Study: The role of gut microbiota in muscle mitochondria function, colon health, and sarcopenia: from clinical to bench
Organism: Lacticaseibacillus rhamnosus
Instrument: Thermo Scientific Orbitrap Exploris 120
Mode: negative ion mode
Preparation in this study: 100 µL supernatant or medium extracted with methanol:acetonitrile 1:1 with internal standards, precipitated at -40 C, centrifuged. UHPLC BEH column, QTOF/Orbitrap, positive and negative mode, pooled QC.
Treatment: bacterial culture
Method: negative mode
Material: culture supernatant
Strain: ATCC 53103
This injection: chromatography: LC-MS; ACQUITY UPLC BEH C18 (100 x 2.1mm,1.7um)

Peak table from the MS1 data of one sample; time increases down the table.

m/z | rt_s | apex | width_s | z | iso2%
427.1 | 118 | 4.4e5 | 4 | - | -
501.1 | 118 | 4.3e5 | 5 | 1 | -
332.1 | 118 | 3.9e5 | 5 | - | -
323.1 | 118 | 3.3e5 | 5 | - | -
385.1 | 118 | 9.1e4 | 7 | - | -
499.1 | 118 | 4.8e4 | 7 | - | -
398.1 | 119 | 4.2e5 | 4 | - | -
307.1 | 119 | 4.1e5 | 4 | - | -
577.1 | 119 | 3.7e5 | 5 | 1 | -
485.1 | 119 | 1.4e5 | 4 | - | -
122.0 | 119 | 9.3e4 | 9 | - | -
777.2 | 119 | 6.2e4 | 5 | - | -
174.0 | 120 | 7.3e5 | 27 | - | -
236.1 | 120 | 4.4e5 | 6 | - | -
138.1 | 120 | 2.1e5 | 5 | - | -
750.4 | 120 | 1.0e5 | 3 | - | -
343.1 | 120 | 6.8e4 | 5 | - | -
471.2 | 120 | 6.1e4 | 7 | - | -
186.1 | 120 | 1.1e6 | 8 | - | -
241.1 | 120 | 5.5e5 | 5 | - | -
285.1 | 120 | 5.3e5 | 5 | - | -
463.2 | 120 | 4.3e5 | 5 | - | -
429.1 | 120 | 4.2e5 | 8 | - | -
293.1 | 120 | 4.0e5 | 7 | - | -
407.2 | 120 | 1.7e5 | 13 | - | -
354.2 | 120 | 1.6e5 | 5 | - | -
345.1 | 120 | 1.2e5 | 6 | - | -
183.1 | 120 | 9.1e4 | 12 | - | -
409.2 | 120 | 8.0e4 | 5 | - | -
411.1 | 120 | 8.0e4 | 3 | - | -
593.1 | 120 | 7.4e4 | 8 | - | -
451.1 | 120 | 4.5e4 | 7 | - | -
629.2 | 120 | 4.1e4 | 3 | - | -
574.2 | 120 | 2.7e4 | 5 | - | -
311.1 | 121 | 2.2e5 | 13 | - | -
374.2 | 121 | 1.9e5 | 10 | 1 | -
1059.6 | 121 | 1.4e5 | 9 | - | -
490.2 | 121 | 1.1e5 | 18 | - | -
1015.6 | 121 | 1.0e5 | 11 | - | -
315.1 | 121 | 8.4e4 | 11 | - | -
